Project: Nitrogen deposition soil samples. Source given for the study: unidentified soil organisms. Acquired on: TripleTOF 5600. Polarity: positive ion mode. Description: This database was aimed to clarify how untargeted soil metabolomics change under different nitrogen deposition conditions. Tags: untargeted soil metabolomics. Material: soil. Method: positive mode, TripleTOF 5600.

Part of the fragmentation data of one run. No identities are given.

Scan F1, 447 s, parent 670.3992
| m/z | rel. int. |
|---|---|
| 329.268 | 999 |
| 311.259 | 866 |
| 237.221 | 497 |
| 219.209 | 389 |
| 298.276 | 176 |
| 491.327 | 151 |
| 255.231 | 122 |
| 245.227 | 80 |
| 242.288 | 80 |
| 473.318 | 74 |
| 121.098 | 66 |
| 163.064 | 65 |
| 81.069 | 61 |
| 123.112 | 57 |
| 635.368 | 43 |
| 95.085 | 33 |
| 85.027 | 31 |

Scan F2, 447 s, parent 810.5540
| m/z | rel. int. |
|---|---|
| 810.559 | 999 |
| 793.510 | 93 |
| 291.231 | 84 |
| 793.536 | 65 |
| 513.315 | 60 |
| 179.072 | 44 |
| 177.111 | 35 |
| 133.085 | 30 |
| 131.067 | 23 |
| 89.059 | 22 |
| 149.095 | 16 |
| 219.123 | 10 |
| 45.038 | 9 |
| 85.103 | 6 |

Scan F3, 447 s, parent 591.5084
| m/z | rel. int. |
|---|---|
| 296.258 | 999 |
| 279.239 | 239 |
| 297.245 | 211 |
| 261.226 | 165 |
| 233.222 | 125 |
| 251.179 | 97 |
| 121.101 | 67 |
| 173.080 | 54 |
| 137.099 | 48 |
| 135.119 | 47 |
| 83.083 | 37 |
| 243.220 | 32 |

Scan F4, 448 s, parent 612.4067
| m/z | rel. int. |
|---|---|
| 415.320 | 999 |
| 433.334 | 735 |
| 298.266 | 681 |
| 263.242 | 243 |
| 271.211 | 176 |
| 163.076 | 164 |
| 91.038 | 162 |
| 357.075 | 162 |
| 577.298 | 154 |
| 296.261 | 147 |
| 280.267 | 143 |
| 145.050 | 129 |
| 397.302 | 128 |
| 161.092 | 109 |
| 127.041 | 109 |
| 125.099 | 96 |
| 147.079 | 78 |
| 330.198 | 78 |
| 318.235 | 76 |
| 289.229 | 73 |
| 177.091 | 57 |
| 595.384 | 52 |

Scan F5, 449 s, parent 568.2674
| m/z | rel. int. |
|---|---|
| 80.051 | 999 |
| 105.070 | 462 |
| 489.235 | 418 |
| 369.182 | 327 |
| 550.483 | 244 |
| 119.048 | 165 |
| 121.065 | 83 |
| 111.043 | 60 |
| 249.104 | 60 |
| 514.463 | 43 |
| 489.210 | 42 |

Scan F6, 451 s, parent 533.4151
| m/z | rel. int. |
|---|---|
| 203.179 | 999 |
| 409.350 | 794 |
| 262.226 | 423 |
| 354.266 | 400 |
| 533.415 | 302 |
| 493.283 | 290 |
| 201.166 | 255 |
| 189.171 | 225 |
| 187.145 | 224 |
| 455.355 | 139 |
| 163.154 | 84 |
| 121.100 | 72 |
| 177.160 | 44 |
| 150.092 | 40 |
| 105.071 | 33 |
| 95.083 | 32 |

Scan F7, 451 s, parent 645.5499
| m/z | rel. int. |
|---|---|
| 348.289 | 999 |
| 320.256 | 824 |
| 349.286 | 110 |
| 347.264 | 74 |
| 346.265 | 50 |
| 347.284 | 46 |
| 349.301 | 46 |
| 346.277 | 46 |
| 298.280 | 42 |
| 318.242 | 40 |
| 321.258 | 35 |

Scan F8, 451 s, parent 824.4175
| m/z | rel. int. |
|---|---|
| 321.112 | 999 |
| 199.073 | 388 |
| 483.181 | 320 |
| 423.177 | 318 |
| 553.227 | 243 |
| 483.172 | 226 |
| 359.125 | 212 |
| 585.257 | 208 |
| 451.139 | 182 |
| 423.156 | 177 |
| 423.195 | 177 |
| 705.301 | 137 |
| 603.278 | 127 |
| 306.118 | 121 |
| 289.074 | 88 |
| 289.091 | 88 |
| 451.157 | 73 |
| 179.066 | 69 |
| 323.133 | 62 |
| 483.151 | 57 |
| 603.263 | 42 |
| 137.058 | 40 |

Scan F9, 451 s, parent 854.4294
| m/z | rel. int. |
|---|---|
| 351.122 | 999 |
| 453.190 | 616 |
| 319.095 | 236 |
| 717.320 | 222 |
| 854.424 | 111 |
| 421.160 | 98 |
| 321.115 | 97 |
| 421.178 | 78 |
| 735.317 | 58 |
| 615.269 | 47 |
| 557.251 | 45 |
| 276.093 | 39 |
| 577.512 | 34 |
| 309.120 | 33 |

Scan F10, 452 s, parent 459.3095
| m/z | rel. int. |
|---|---|
| 441.290 | 999 |
| 167.070 | 701 |
| 441.315 | 438 |
| 113.023 | 116 |
| 442.272 | 106 |
| 400.341 | 67 |
| 135.047 | 39 |
| 423.300 | 34 |

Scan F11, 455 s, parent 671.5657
| m/z | rel. int. |
|---|---|
| 346.272 | 999 |
| 654.426 | 304 |
| 214.145 | 105 |
| 347.269 | 99 |
| 196.134 | 84 |
| 219.211 | 64 |
| 298.273 | 62 |
| 654.395 | 61 |
| 654.458 | 61 |
| 280.261 | 60 |
| 210.143 | 52 |
| 330.280 | 49 |
| 237.227 | 44 |
| 311.263 | 42 |
| 346.239 | 40 |
| 238.227 | 37 |
| 348.287 | 36 |
| 312.265 | 34 |

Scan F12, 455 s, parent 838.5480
| m/z | rel. int. |
|---|---|
| 838.553 | 999 |
| 541.243 | 335 |
| 346.268 | 214 |
| 324.296 | 173 |
| 541.327 | 45 |
| 324.279 | 35 |
| 73.029 | 25 |

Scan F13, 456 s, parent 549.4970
| m/z | rel. int. |
|---|---|
| 280.263 | 999 |
| 245.222 | 463 |
| 298.279 | 422 |
| 252.184 | 241 |
| 281.246 | 198 |
| 263.253 | 164 |
| 137.136 | 148 |
| 263.235 | 137 |
| 97.104 | 124 |
| 109.104 | 123 |
| 155.109 | 105 |
| 298.260 | 87 |
| 280.231 | 85 |
| 156.134 | 84 |
| 67.060 | 83 |
| 549.499 | 79 |
| 123.122 | 75 |
| 119.085 | 74 |
| 203.188 | 72 |
| 81.069 | 68 |
| 163.148 | 65 |
| 151.112 | 62 |

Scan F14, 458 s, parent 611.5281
| m/z | rel. int. |
|---|---|
| 280.269 | 999 |
| 298.276 | 911 |
| 355.065 | 399 |
| 263.240 | 343 |
| 524.294 | 323 |
| 298.254 | 242 |
| 281.240 | 237 |
| 356.073 | 200 |
| 280.257 | 177 |
| 147.081 | 128 |
| 297.242 | 122 |
| 119.050 | 115 |
| 73.049 | 90 |
| 298.306 | 61 |
| 151.148 | 43 |

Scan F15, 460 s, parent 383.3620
| m/z | rel. int. |
|---|---|
| 307.260 | 999 |
| 324.293 | 433 |
| 60.083 | 275 |
| 365.325 | 137 |
| 319.204 | 128 |
| 97.099 | 106 |
| 198.149 | 76 |
| 105.066 | 73 |
| 95.088 | 70 |
| 319.185 | 63 |
| 119.089 | 59 |
| 215.116 | 52 |
| 305.218 | 47 |
| 149.102 | 44 |
| 107.084 | 37 |
| 94.062 | 35 |

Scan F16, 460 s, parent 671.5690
| m/z | rel. int. |
|---|---|
| 346.271 | 999 |
| 348.284 | 124 |
| 347.275 | 102 |

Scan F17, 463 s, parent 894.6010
| m/z | rel. int. |
|---|---|
| 346.267 | 999 |
| 571.330 | 433 |
| 894.594 | 264 |
| 571.288 | 95 |
| 571.309 | 85 |

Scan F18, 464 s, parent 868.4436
| m/z | rel. int. |
|---|---|
| 351.122 | 999 |
| 453.190 | 412 |
| 571.328 | 235 |
| 749.360 | 229 |
| 421.167 | 194 |
| 319.092 | 153 |
| 717.340 | 123 |
| 572.326 | 100 |
| 615.273 | 94 |
| 513.185 | 81 |
| 323.132 | 68 |
| 717.321 | 39 |
| 319.113 | 37 |
| 851.571 | 37 |
| 352.132 | 35 |
| 341.140 | 31 |
| 320.251 | 30 |

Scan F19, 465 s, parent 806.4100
| m/z | rel. int. |
|---|---|
| 451.152 | 999 |
| 687.324 | 839 |
| 483.171 | 831 |
| 585.254 | 326 |
| 553.232 | 317 |
| 585.232 | 265 |
| 322.111 | 181 |
| 806.422 | 144 |
| 650.502 | 107 |
| 451.111 | 107 |
| 201.163 | 96 |
| 650.483 | 86 |
| 553.210 | 79 |
| 483.206 | 74 |
| 459.291 | 72 |
| 321.115 | 60 |
| 297.096 | 58 |
| 297.118 | 58 |
| 289.085 | 57 |
| 100.116 | 51 |
| 199.073 | 48 |
| 161.064 | 43 |

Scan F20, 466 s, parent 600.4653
| m/z | rel. int. |
|---|---|
| 415.254 | 999 |
| 89.062 | 478 |
| 133.086 | 381 |
| 565.408 | 220 |
| 221.136 | 195 |
| 583.405 | 186 |
| 583.426 | 92 |
| 177.117 | 92 |
| 85.103 | 43 |

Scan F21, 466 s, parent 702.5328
| m/z | rel. int. |
|---|---|
| 702.529 | 999 |
| 666.580 | 701 |
| 385.323 | 646 |
| 402.359 | 594 |
| 666.611 | 415 |
| 684.587 | 378 |
| 667.615 | 374 |
| 384.315 | 299 |
| 384.333 | 251 |
| 386.340 | 174 |
| 685.592 | 168 |
| 685.640 | 168 |
| 684.624 | 168 |
| 133.085 | 148 |
| 177.109 | 128 |
| 667.646 | 124 |
| 89.060 | 106 |
| 199.132 | 68 |
| 387.341 | 63 |
| 45.041 | 22 |

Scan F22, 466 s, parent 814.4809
| m/z | rel. int. |
|---|---|
| 725.419 | 999 |
| 761.415 | 409 |
| 814.484 | 351 |
| 381.243 | 290 |
| 363.213 | 283 |
| 743.416 | 269 |
| 109.100 | 207 |
| 211.165 | 144 |
| 324.280 | 89 |

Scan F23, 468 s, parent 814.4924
| m/z | rel. int. |
|---|---|
| 761.428 | 999 |
| 743.425 | 524 |
| 743.486 | 291 |
| 381.230 | 208 |
| 324.289 | 154 |
| 109.063 | 145 |
| 725.403 | 115 |
| 135.043 | 87 |
| 345.211 | 79 |
| 743.456 | 58 |
| 533.296 | 49 |

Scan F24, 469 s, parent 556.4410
| m/z | rel. int. |
|---|---|
| 371.229 | 999 |
| 89.061 | 597 |
| 133.085 | 518 |
| 177.112 | 280 |
| 539.428 | 122 |
| 265.168 | 115 |
| 45.036 | 106 |
| 283.175 | 99 |
| 539.408 | 82 |
| 221.140 | 70 |
| 85.103 | 54 |
| 487.353 | 52 |
| 117.090 | 51 |
| 399.260 | 47 |
| 71.086 | 34 |

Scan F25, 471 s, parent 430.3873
| m/z | rel. int. |
|---|---|
| 185.154 | 999 |
| 430.385 | 537 |
| 71.089 | 100 |
| 377.297 | 42 |

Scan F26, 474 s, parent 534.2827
| m/z | rel. int. |
|---|---|
| 119.087 | 999 |
| 517.229 | 382 |
| 173.080 | 278 |
| 517.248 | 240 |
| 263.246 | 230 |
| 517.277 | 201 |
| 105.070 | 190 |
| 263.129 | 172 |
| 311.260 | 125 |
| 499.354 | 119 |
| 277.216 | 118 |
| 155.071 | 88 |
| 95.089 | 86 |
| 111.045 | 75 |
| 249.112 | 56 |
| 60.082 | 41 |
| 498.385 | 39 |
| 84.080 | 32 |

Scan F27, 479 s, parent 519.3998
| m/z | rel. int. |
|---|---|
| 457.404 | 999 |
| 228.233 | 470 |
| 103.020 | 451 |
| 364.275 | 340 |
| 502.366 | 299 |
| 118.087 | 242 |
| 241.242 | 207 |
| 204.085 | 191 |
| 205.118 | 127 |
| 195.038 | 124 |
| 105.071 | 114 |
| 147.049 | 108 |
| 475.414 | 97 |
| 116.966 | 96 |
| 439.386 | 93 |
| 352.320 | 84 |
| 228.243 | 67 |
| 156.134 | 56 |

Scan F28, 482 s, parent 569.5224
| m/z | rel. int. |
|---|---|
| 569.517 | 999 |
| 290.265 | 735 |
| 242.246 | 199 |
| 501.310 | 82 |
| 274.281 | 60 |
| 88.074 | 46 |

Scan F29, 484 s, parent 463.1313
| m/z | rel. int. |
|---|---|
| 281.049 | 999 |
| 207.031 | 493 |
| 223.063 | 465 |
| 266.998 | 172 |
| 371.100 | 169 |
| 355.070 | 146 |
| 265.018 | 111 |
| 297.085 | 101 |
| 149.043 | 98 |
| 73.047 | 76 |
| 299.055 | 50 |
| 191.001 | 38 |
| 250.970 | 35 |

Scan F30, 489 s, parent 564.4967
| m/z | rel. int. |
|---|---|
| 311.256 | 999 |
| 279.230 | 942 |
| 169.126 | 152 |
| 243.214 | 146 |
| 133.100 | 117 |
| 80.052 | 115 |
| 251.232 | 99 |
| 95.088 | 91 |
| 348.279 | 87 |
| 254.259 | 87 |
| 137.132 | 73 |
| 177.056 | 57 |
| 81.071 | 56 |
| 293.252 | 53 |
| 277.230 | 52 |
| 261.219 | 50 |
| 237.221 | 48 |
| 151.149 | 48 |
| 181.120 | 47 |
| 195.123 | 44 |
| 109.101 | 41 |
| 292.202 | 40 |

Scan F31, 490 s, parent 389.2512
| m/z | rel. int. |
|---|---|
| 389.247 | 999 |
| 356.065 | 222 |
| 279.137 | 178 |
| 199.074 | 155 |
| 309.182 | 120 |
| 147.088 | 87 |
| 133.066 | 83 |
| 333.184 | 83 |
| 153.072 | 75 |
| 107.046 | 59 |
| 372.105 | 59 |
| 292.185 | 58 |
| 213.083 | 55 |
| 195.029 | 53 |
| 293.158 | 52 |
| 281.142 | 51 |
| 265.129 | 49 |
| 321.189 | 48 |
| 267.997 | 37 |
| 119.050 | 37 |
| 267.006 | 37 |
| 227.095 | 34 |

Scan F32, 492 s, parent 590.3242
| m/z | rel. int. |
|---|---|
| 313.275 | 999 |
| 201.116 | 131 |
| 555.275 | 121 |
| 573.269 | 98 |
| 573.292 | 98 |
| 554.437 | 97 |
| 173.084 | 81 |
| 373.190 | 79 |
| 590.316 | 75 |
| 573.317 | 74 |
| 573.415 | 74 |
| 573.389 | 61 |
| 337.241 | 57 |
| 83.087 | 42 |
| 155.010 | 38 |
| 155.068 | 38 |
| 291.231 | 35 |

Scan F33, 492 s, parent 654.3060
| m/z | rel. int. |
|---|---|
| 654.301 | 999 |
| 163.076 | 178 |
| 325.139 | 160 |
| 383.315 | 99 |
| 330.157 | 92 |
| 133.064 | 87 |
| 265.127 | 82 |
| 159.081 | 72 |
| 189.096 | 70 |
| 296.267 | 65 |
| 263.124 | 61 |
| 147.078 | 61 |
| 222.194 | 57 |
| 325.279 | 46 |
| 103.050 | 38 |
| 57.073 | 38 |
| 213.094 | 37 |
| 607.263 | 31 |
| 135.119 | 29 |
| 105.074 | 26 |
| 292.260 | 22 |
| 177.096 | 17 |

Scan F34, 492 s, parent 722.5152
| m/z | rel. int. |
|---|---|
| 687.484 | 999 |
| 669.470 | 896 |
| 722.510 | 681 |
| 705.485 | 307 |
| 307.228 | 304 |
| 687.463 | 303 |
| 705.512 | 276 |
| 669.498 | 179 |
| 326.304 | 167 |
| 291.231 | 158 |
| 289.207 | 157 |
| 149.143 | 113 |
| 363.251 | 88 |
| 352.324 | 87 |
| 348.282 | 86 |
| 313.266 | 82 |
| 313.291 | 82 |
| 135.121 | 81 |
| 289.227 | 79 |
| 469.329 | 50 |
| 86.097 | 43 |

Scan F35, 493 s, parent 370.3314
| m/z | rel. int. |
|---|---|
| 254.253 | 999 |
| 227.124 | 315 |
| 370.327 | 241 |
| 135.115 | 219 |
| 69.073 | 208 |
| 117.106 | 203 |
| 105.068 | 171 |
| 95.088 | 163 |
| 60.086 | 162 |
| 81.081 | 150 |
| 121.066 | 138 |
| 83.088 | 133 |
| 109.104 | 131 |
| 93.070 | 81 |
| 219.213 | 62 |
| 121.106 | 46 |
| 77.041 | 37 |

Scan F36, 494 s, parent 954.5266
| m/z | rel. int. |
|---|---|
| 901.469 | 999 |
| 954.540 | 842 |
| 157.085 | 151 |
| 257.140 | 91 |
| 143.067 | 81 |
| 271.164 | 76 |
| 919.471 | 65 |
| 385.206 | 56 |
| 271.149 | 47 |
| 69.073 | 35 |
| 499.245 | 32 |

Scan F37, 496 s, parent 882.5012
| m/z | rel. int. |
|---|---|
| 882.496 | 999 |
| 603.483 | 620 |
| 343.211 | 467 |
| 469.248 | 404 |
| 173.153 | 332 |
| 603.343 | 322 |
| 603.317 | 299 |
| 229.145 | 269 |
| 355.184 | 212 |
| 487.253 | 206 |
| 629.511 | 188 |
| 355.166 | 176 |
| 350.243 | 140 |
| 259.111 | 120 |
| 87.078 | 52 |
| 469.225 | 41 |
| 302.251 | 33 |
| 223.103 | 28 |
| 127.038 | 21 |

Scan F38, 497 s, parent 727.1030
| m/z | rel. int. |
|---|---|
| 337.189 | 999 |
| 447.846 | 648 |
| 307.221 | 187 |
| 302.241 | 185 |
| 263.231 | 173 |
| 448.357 | 113 |
| 67.058 | 44 |

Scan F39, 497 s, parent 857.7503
| m/z | rel. int. |
|---|---|
| 578.492 | 999 |
| 438.862 | 995 |
| 299.236 | 966 |
| 439.364 | 692 |
| 578.994 | 271 |
| 718.141 | 142 |
| 299.732 | 138 |
| 281.106 | 89 |
| 718.114 | 71 |
| 578.387 | 64 |
| 577.399 | 64 |
| 447.854 | 56 |
| 290.193 | 45 |

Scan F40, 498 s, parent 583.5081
| m/z | rel. int. |
|---|---|
| 303.250 | 999 |
| 302.245 | 576 |
| 304.252 | 515 |
| 302.269 | 61 |
| 547.462 | 30 |

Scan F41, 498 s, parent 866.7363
| m/z | rel. int. |
|---|---|
| 337.189 | 999 |
| 447.846 | 640 |
| 587.477 | 395 |
| 587.973 | 315 |
| 336.189 | 227 |
| 448.353 | 227 |
| 338.187 | 168 |
| 447.360 | 99 |
| 262.228 | 98 |
| 177.125 | 92 |
| 307.213 | 82 |
| 263.235 | 81 |
| 587.431 | 80 |
| 280.258 | 74 |
| 279.266 | 74 |
| 606.580 | 54 |
| 307.734 | 48 |
| 831.545 | 48 |
| 727.111 | 45 |
| 279.252 | 42 |
| 587.514 | 40 |
| 326.276 | 40 |

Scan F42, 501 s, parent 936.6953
| m/z | rel. int. |
|---|---|
| 545.305 | 999 |
| 601.369 | 557 |
| 527.294 | 502 |
| 657.415 | 388 |
| 639.422 | 383 |
| 471.232 | 347 |
| 313.275 | 267 |
| 323.191 | 227 |
| 489.243 | 223 |
| 415.165 | 188 |
| 583.352 | 183 |
| 267.114 | 179 |
| 433.178 | 175 |
| 377.164 | 98 |
| 323.167 | 91 |
| 433.201 | 70 |
| 379.247 | 49 |
| 340.161 | 31 |

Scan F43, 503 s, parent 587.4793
| m/z | rel. int. |
|---|---|
| 337.190 | 999 |
| 302.247 | 708 |
| 447.858 | 260 |
| 184.032 | 133 |
| 307.721 | 129 |
| 551.406 | 115 |
| 227.076 | 111 |
| 281.140 | 93 |
| 307.221 | 86 |
| 336.184 | 68 |
| 158.012 | 62 |
| 212.060 | 54 |
| 226.074 | 37 |
| 80.066 | 33 |

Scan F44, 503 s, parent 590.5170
| m/z | rel. int. |
|---|---|
| 279.231 | 999 |
| 311.261 | 667 |
| 169.122 | 299 |
| 313.270 | 264 |
| 573.303 | 203 |
| 123.116 | 116 |
| 555.434 | 114 |
| 291.229 | 103 |
| 573.280 | 97 |
| 280.269 | 81 |
| 311.291 | 78 |
| 573.428 | 77 |
| 572.489 | 77 |
| 373.193 | 70 |
| 67.059 | 69 |
| 173.076 | 64 |
| 109.099 | 63 |
| 261.231 | 59 |
| 81.071 | 58 |
| 573.390 | 58 |
| 555.408 | 57 |
| 311.235 | 57 |

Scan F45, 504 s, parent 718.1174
| m/z | rel. int. |
|---|---|
| 299.235 | 999 |
| 665.591 | 787 |
| 438.863 | 474 |
| 384.322 | 436 |
| 701.610 | 346 |
| 401.354 | 306 |
| 439.364 | 185 |
| 578.488 | 174 |
| 658.428 | 165 |
| 683.609 | 152 |
| 299.735 | 146 |
| 682.592 | 137 |
| 333.175 | 125 |
| 355.299 | 114 |
| 439.227 | 105 |
| 329.142 | 95 |
| 665.466 | 83 |
| 280.261 | 81 |
| 701.666 | 64 |
| 683.583 | 58 |
| 401.383 | 56 |
| 682.565 | 52 |

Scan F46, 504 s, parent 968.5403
| m/z | rel. int. |
|---|---|
| 915.493 | 999 |
| 968.534 | 993 |
| 157.086 | 245 |
| 302.243 | 240 |
| 271.153 | 239 |
| 129.091 | 114 |
| 531.270 | 112 |
| 513.272 | 98 |
| 915.551 | 85 |
| 801.432 | 79 |
| 915.536 | 75 |
| 933.506 | 54 |
| 933.563 | 53 |
| 932.540 | 42 |
| 819.427 | 40 |
| 385.204 | 34 |
| 385.229 | 34 |
| 495.256 | 31 |

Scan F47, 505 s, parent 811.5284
| m/z | rel. int. |
|---|---|
| 811.531 | 999 |
| 532.281 | 632 |
| 302.243 | 528 |
| 531.278 | 266 |
| 119.086 | 182 |
| 277.104 | 57 |
| 133.063 | 54 |
| 243.121 | 53 |
| 794.619 | 48 |
| 302.270 | 45 |
| 481.292 | 38 |
| 120.092 | 37 |
| 263.132 | 28 |
| 793.486 | 24 |

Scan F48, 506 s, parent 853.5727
| m/z | rel. int. |
|---|---|
| 313.274 | 999 |
| 331.283 | 764 |
| 539.289 | 558 |
| 574.317 | 450 |
| 557.287 | 421 |
| 280.263 | 234 |
| 314.275 | 227 |
| 555.311 | 148 |
| 239.237 | 112 |
| 556.295 | 108 |
| 538.269 | 101 |
| 853.563 | 99 |
| 538.311 | 90 |
| 465.243 | 78 |
| 263.237 | 59 |
| 155.010 | 57 |
| 574.394 | 46 |
| 573.305 | 46 |
| 557.322 | 46 |
| 331.309 | 44 |
| 836.538 | 42 |
| 835.562 | 42 |

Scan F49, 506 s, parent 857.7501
| m/z | rel. int. |
|---|---|
| 299.236 | 999 |
| 438.864 | 942 |
| 578.483 | 689 |
| 439.368 | 276 |
| 578.996 | 250 |
| 299.737 | 162 |
| 579.271 | 79 |
| 239.235 | 50 |
| 353.269 | 50 |
| 314.287 | 47 |
| 839.590 | 34 |
| 718.107 | 32 |
| 718.628 | 32 |
| 313.275 | 31 |

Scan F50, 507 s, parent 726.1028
| m/z | rel. int. |
|---|---|
| 307.222 | 999 |
| 447.353 | 577 |
| 446.845 | 535 |
| 691.525 | 444 |
| 263.240 | 316 |
| 586.970 | 315 |
| 586.479 | 283 |
| 447.262 | 261 |
| 447.307 | 261 |
| 446.325 | 247 |
| 306.721 | 227 |
| 429.172 | 215 |
| 429.354 | 215 |
| 428.347 | 215 |
| 709.560 | 208 |
| 427.353 | 188 |
| 410.329 | 184 |
| 447.286 | 165 |
| 302.247 | 158 |
| 708.576 | 138 |
| 447.385 | 137 |
| 439.296 | 136 |

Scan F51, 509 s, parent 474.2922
| m/z | rel. int. |
|---|---|
| 195.036 | 999 |
| 116.969 | 263 |
| 456.286 | 100 |
| 134.976 | 94 |
| 219.179 | 74 |
| 439.353 | 72 |
| 228.089 | 57 |
| 456.267 | 53 |
| 421.337 | 51 |
| 182.041 | 51 |
| 121.101 | 48 |
| 95.087 | 46 |
| 123.116 | 42 |
| 439.312 | 39 |
| 421.357 | 39 |
| 202.070 | 36 |
| 195.122 | 35 |
| 119.086 | 34 |
| 81.071 | 34 |
| 161.130 | 32 |

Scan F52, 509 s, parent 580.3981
| m/z | rel. int. |
|---|---|
| 301.138 | 999 |
| 302.245 | 997 |
| 280.261 | 154 |
| 301.202 | 151 |
| 245.228 | 137 |
| 268.261 | 95 |
| 263.246 | 94 |
| 263.237 | 79 |
| 283.272 | 65 |
| 307.232 | 51 |
| 109.101 | 51 |
| 301.228 | 50 |
| 301.321 | 50 |
| 159.116 | 49 |
| 281.241 | 49 |
| 95.091 | 47 |
| 119.082 | 42 |
| 116.968 | 42 |
| 81.076 | 35 |
| 282.286 | 33 |
| 247.238 | 30 |

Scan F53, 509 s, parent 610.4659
| m/z | rel. int. |
|---|---|
| 575.435 | 999 |
| 263.234 | 435 |
| 280.262 | 406 |
| 245.226 | 346 |
| 325.237 | 213 |
| 251.201 | 210 |
| 331.171 | 156 |
| 95.087 | 115 |
| 109.101 | 97 |
| 133.067 | 95 |
| 133.104 | 91 |
| 81.069 | 74 |
| 281.031 | 72 |
| 179.183 | 67 |
| 149.131 | 65 |
| 330.296 | 65 |
| 205.199 | 61 |
| 313.274 | 57 |
| 355.067 | 54 |
| 331.303 | 52 |
| 330.185 | 52 |
| 210.191 | 52 |

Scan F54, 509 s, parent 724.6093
| m/z | rel. int. |
|---|---|
| 427.342 | 999 |
| 409.328 | 532 |
| 724.605 | 288 |
| 353.305 | 155 |
| 280.259 | 120 |
| 263.233 | 79 |
| 707.521 | 69 |
| 335.287 | 57 |
| 280.286 | 36 |

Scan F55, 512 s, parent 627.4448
| m/z | rel. int. |
|---|---|
| 627.441 | 999 |
| 495.398 | 172 |
| 348.236 | 104 |
| 302.236 | 71 |
| 348.265 | 29 |
| 433.389 | 25 |
| 592.438 | 23 |
| 347.255 | 12 |
| 609.519 | 9 |
| 348.296 | 8 |
| 149.088 | 8 |
| 245.235 | 7 |
| 609.430 | 7 |
| 135.116 | 6 |
| 173.039 | 6 |
| 477.402 | 6 |
| 109.101 | 6 |
| 433.414 | 6 |

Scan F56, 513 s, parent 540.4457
| m/z | rel. int. |
|---|---|
| 327.200 | 999 |
| 540.441 | 664 |
| 89.060 | 324 |
| 133.086 | 261 |
| 177.111 | 172 |
| 45.039 | 92 |
| 239.145 | 73 |
| 523.415 | 72 |
| 505.418 | 71 |
| 283.164 | 59 |
| 221.138 | 58 |
| 87.047 | 51 |
| 131.072 | 45 |

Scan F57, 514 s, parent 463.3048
| m/z | rel. int. |
|---|---|
| 177.054 | 999 |
| 145.029 | 412 |
| 165.090 | 163 |
| 117.036 | 101 |
| 355.223 | 80 |
| 428.302 | 70 |
| 300.264 | 59 |
| 415.349 | 52 |
| 410.341 | 52 |
| 355.078 | 48 |
| 184.095 | 46 |
| 303.239 | 44 |
| 81.072 | 42 |
| 153.133 | 42 |
| 147.075 | 41 |
| 149.058 | 31 |

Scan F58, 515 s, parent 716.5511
| m/z | rel. int. |
|---|---|
| 716.543 | 999 |
| 699.510 | 209 |
| 384.328 | 96 |
| 395.183 | 76 |
| 698.551 | 72 |
| 89.062 | 67 |
| 663.584 | 56 |
| 133.085 | 44 |
| 177.114 | 40 |
| 627.410 | 20 |
| 87.046 | 15 |
| 73.067 | 14 |
| 419.319 | 11 |
| 265.167 | 9 |

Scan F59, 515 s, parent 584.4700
| m/z | rel. int. |
|---|---|
| 371.227 | 999 |
| 133.086 | 739 |
| 567.453 | 581 |
| 89.062 | 574 |
| 177.113 | 307 |
| 567.424 | 183 |
| 283.171 | 130 |
| 549.423 | 121 |
| 197.227 | 108 |
| 131.066 | 96 |
| 87.048 | 84 |
| 221.143 | 77 |
| 268.268 | 63 |
| 43.056 | 59 |
| 95.087 | 56 |
| 119.084 | 56 |
| 109.103 | 54 |
| 173.132 | 51 |
| 45.039 | 43 |
| 222.156 | 38 |
| 145.102 | 31 |
| 567.473 | 31 |

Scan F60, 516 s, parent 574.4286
| m/z | rel. int. |
|---|---|
| 574.424 | 999 |
| 313.274 | 638 |
| 331.288 | 203 |
| 239.235 | 132 |
| 242.245 | 86 |
| 539.300 | 68 |
| 474.337 | 57 |
| 203.093 | 55 |
| 210.148 | 45 |
| 257.252 | 44 |
| 95.086 | 36 |
| 71.088 | 27 |
| 109.103 | 24 |
| 211.162 | 24 |
| 123.117 | 23 |
| 526.404 | 22 |
